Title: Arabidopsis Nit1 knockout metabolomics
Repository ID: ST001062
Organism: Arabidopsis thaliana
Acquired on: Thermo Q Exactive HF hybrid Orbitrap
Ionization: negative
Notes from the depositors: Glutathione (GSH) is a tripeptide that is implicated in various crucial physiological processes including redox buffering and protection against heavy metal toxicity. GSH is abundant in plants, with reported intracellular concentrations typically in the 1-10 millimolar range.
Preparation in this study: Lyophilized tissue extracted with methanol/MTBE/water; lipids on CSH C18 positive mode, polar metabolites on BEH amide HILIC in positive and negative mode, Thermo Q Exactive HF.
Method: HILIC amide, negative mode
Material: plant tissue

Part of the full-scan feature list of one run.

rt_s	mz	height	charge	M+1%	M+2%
306	112.987	4.1e6	-	-	-
306	71.013	2.5e6	-	-	-
306	277.020	1.8e6	1	10	-
306	145.013	1.7e6	-	-	-
306	75.007	1.7e6	-	-	-
306	132.867	1.4e6	-	-	-
306	381.115	1.1e6	1	12	-
306	83.013	9.6e5	1	4	-
306	89.023	9.2e5	-	-	-
306	134.864	8.6e5	-	-	-
306	224.005	8.0e5	-	-	-
306	72.992	7.2e5	-	-	-
306	184.061	4.9e5	-	-	-
306	214.996	4.9e5	-	-	-
306	205.994	4.6e5	-	-	-
306	354.096	4.5e5	-	-	-
306	581.189	4.3e5	1	32	-
306	114.055	4.2e5	-	-	-
306	136.862	4.0e5	-	-	-
306	422.131	3.9e5	-	-	-
306	339.072	3.6e5	-	-	-
306	146.965	3.3e5	-	-	-
306	237.008	3.2e5	-	-	-
306	640.153	8.7e5	1	30	-
307	132.867	8.7e5	-	-	-
307	577.157	2.9e6	1	34	8
307	156.066	1.7e6	-	-	-
307	318.120	1.4e6	-	-	-
307	122.975	9.4e5	-	-	-
307	406.136	7.4e5	1	26	-
307	117.018	6.4e5	-	-	-
307	379.125	5.3e5	-	-	-
307	433.208	5.1e5	1	23	-
308	297.119	3.4e6	1	13	2
308	261.025	2.3e6	-	-	-
308	281.070	5.9e5	-	-	-
309	197.807	1.8e6	-	-	-
309	195.810	1.2e6	-	-	-
309	315.885	1.0e6	-	-	-
309	351.861	8.2e5	-	-	-
309	199.804	8.0e5	-	-	-
309	353.859	7.8e5	-	-	-
309	317.882	6.4e5	-	-	-
309	319.031	6.4e5	1	16	-
309	115.523	4.1e5	-	-	-
309	414.104	3.8e5	1	27	-
309	111.008	3.5e6	-	-	-
309	542.051	9.8e5	1	22	15
309	121.028	5.6e5	-	-	-
310	160.841	8.5e5	-	-	-
310	100.932	6.5e5	-	-	-
310	421.165	6.3e5	-	-	-
310	476.880	4.0e5	-	-	-
311	128.034	3.3e6	-	-	-
311	132.867	7.1e5	-	-	-
312	162.838	1.1e6	-	-	-
312	239.077	9.4e5	1	10	-
312	164.835	3.3e5	-	-	-
312	96.959	1.8e6	-	-	-
312	103.002	1.3e6	-	-	-
313	487.125	2.1e6	1	25	5
313	457.208	7.6e5	1	23	-
313	87.007	3.9e6	-	-	-
313	301.020	1.1e6	1	15	-
313	322.093	8.1e5	1	19	-
313	311.135	5.0e5	1	18	-
313	209.066	3.7e5	-	-	-
313	438.983	3.2e5	-	-	-
313	208.028	3.2e5	-	-	-
314	421.042	5.5e5	1	8	-
314	85.271	3.4e5	-	-	-
314	335.099	3.3e5	-	-	-
314	96.959	1.5e6	-	-	-
314	241.899	7.0e5	-	-	-
315	297.119	3.9e6	1	13	3
316	236.005	4.8e6	-	-	-
316	395.192	9.2e5	1	24	-
316	315.012	7.8e5	-	-	-
316	379.943	3.3e5	-	-	-
316	474.080	3.2e5	-	-	-
316	194.927	3.1e5	-	-	-
317	557.022	4.5e6	1	24	13
317	128.034	3.5e6	-	-	-
317	299.985	2.8e6	1	7	9
317	119.266	2.3e6	-	-	-
317	119.269	1.2e6	-	-	-
317	100.932	7.9e5	-	-	-
317	95.951	7.5e5	-	-	-
317	241.002	7.4e5	-	-	-
317	446.046	5.3e5	1	36	-
317	320.959	5.3e5	-	-	-
317	169.040	4.7e5	-	-	-
317	119.517	4.6e5	-	-	-
317	223.028	4.5e5	-	-	-
317	575.033	3.9e5	-	-	-
317	98.955	3.8e5	-	-	-
317	63.503	3.8e5	-	-	-
317	256.020	8.2e5	-	-	-
317	481.064	3.9e5	-	-	-
317	207.051	3.1e5	-	-	-
317	185.017	4.6e5	-	-	-
318	187.860	1.9e6	-	-	-
318	197.807	1.8e6	-	-	-
318	214.880	1.7e6	-	-	-
318	195.810	1.4e6	-	-	-
318	189.857	1.2e6	-	-	-
318	103.002	7.9e5	-	-	-
318	199.804	7.5e5	-	-	-
318	302.088	6.0e5	1	14	-
318	216.877	4.9e5	-	-	-
318	475.146	4.0e5	-	-	-
318	482.047	3.7e5	-	-	-
318	99.008	4.6e6	-	-	-
318	129.018	4.4e6	-	-	-
318	111.008	2.5e6	-	-	-
318	347.026	1.3e6	1	14	4
318	351.862	1.2e6	-	-	-
318	71.013	1.1e6	-	-	-
318	353.858	9.6e5	-	-	-
318	89.023	5.8e5	-	-	-
318	365.036	4.5e5	-	-	-
318	122.975	4.3e5	-	-	-
318	292.031	3.5e5	-	-	-
320	554.347	1.3e6	1	32	6
320	100.932	5.1e5	-	-	-
321	327.109	1.2e6	1	19	-
321	96.959	9.0e5	-	-	-
321	85.028	8.4e5	-	-	-
321	91.002	1.8e6	-	-	-
321	447.188	3.8e5	1	21	-
322	481.121	3.2e5	1	28	-
322	292.083	4.4e5	1	17	-
323	89.023	5.4e5	-	-	-
323	115.002	3.7e5	-	-	-
323	475.172	3.3e5	1	20	-
323	133.013	3.8e5	-	-	-
324	122.975	4.5e5	-	-	-
324	400.074	4.0e5	1	18	-
324	492.104	2.5e6	1	18	14
324	325.114	1.2e6	1	13	-
324	194.049	4.9e5	-	-	-
325	111.008	1.8e6	-	-	-
325	117.018	3.6e5	-	-	-
325	441.144	6.0e5	1	17	-
325	89.023	5.7e5	-	-	-
325	363.074	4.2e5	1	14	-
326	122.975	5.4e5	-	-	-
326	96.959	1.0e6	-	-	-
326	71.012	9.4e5	-	-	-
326	248.080	5.5e5	2	25	-
327	436.074	4.0e5	1	35	-
327	119.034	3.4e5	-	-	-
328	297.119	4.1e6	1	14	3
328	96.959	3.0e6	-	-	-
328	115.002	1.5e6	1	3	-
328	149.023	1.1e6	1	9	-
328	84.769	9.4e5	-	-	-
328	164.047	7.8e5	1	7	-
328	385.154	7.6e5	1	24	-
328	437.040	5.9e5	-	-	-
328	438.998	5.8e5	1	29	-
328	122.975	5.2e5	-	-	-
328	121.028	4.8e5	-	-	-
328	120.016	4.1e5	-	-	-
328	84.768	1.7e6	-	-	-
328	179.071	1.1e6	1	12	-
328	307.084	6.4e5	-	-	-
328	531.100	6.1e5	1	31	-
328	85.019	3.1e5	-	-	-
330	128.034	3.1e6	-	-	-
330	151.025	7.0e5	-	-	-
330	319.094	9.7e5	1	18	-
331	514.019	3.2e6	1	16	16
331	97.003	1.2e6	-	-	-
331	108.518	6.4e5	-	-	-
331	502.016	5.5e5	-	-	-
331	869.133	4.9e5	1	24	-
331	108.515	1.2e6	-	-	-
331	438.054	4.8e5	-	-	-
332	100.932	7.3e5	-	-	-
332	134.894	4.1e5	-	-	-
332	158.033	9.5e5	-	-	-
332	457.208	6.3e5	1	24	-
332	211.036	3.3e5	-	-	-
332	72.992	3.2e5	-	-	-
333	114.030	4.8e6	1	4	-
333	97.003	3.1e6	1	4	-
333	645.258	1.2e6	1	37	13
333	140.009	6.2e5	-	-	-
333	315.081	4.0e5	-	-	-
333	287.077	3.6e5	-	-	-
333	325.114	3.6e5	-	-	-
333	355.125	3.4e5	-	-	-
333	133.013	3.6e6	-	-	-
333	250.072	3.6e6	1	13	-
333	478.088	7.2e5	1	19	14
333	147.065	6.8e5	-	-	-
333	103.002	6.0e5	-	-	-
333	101.023	5.8e5	-	-	-
333	220.032	5.4e5	-	-	-
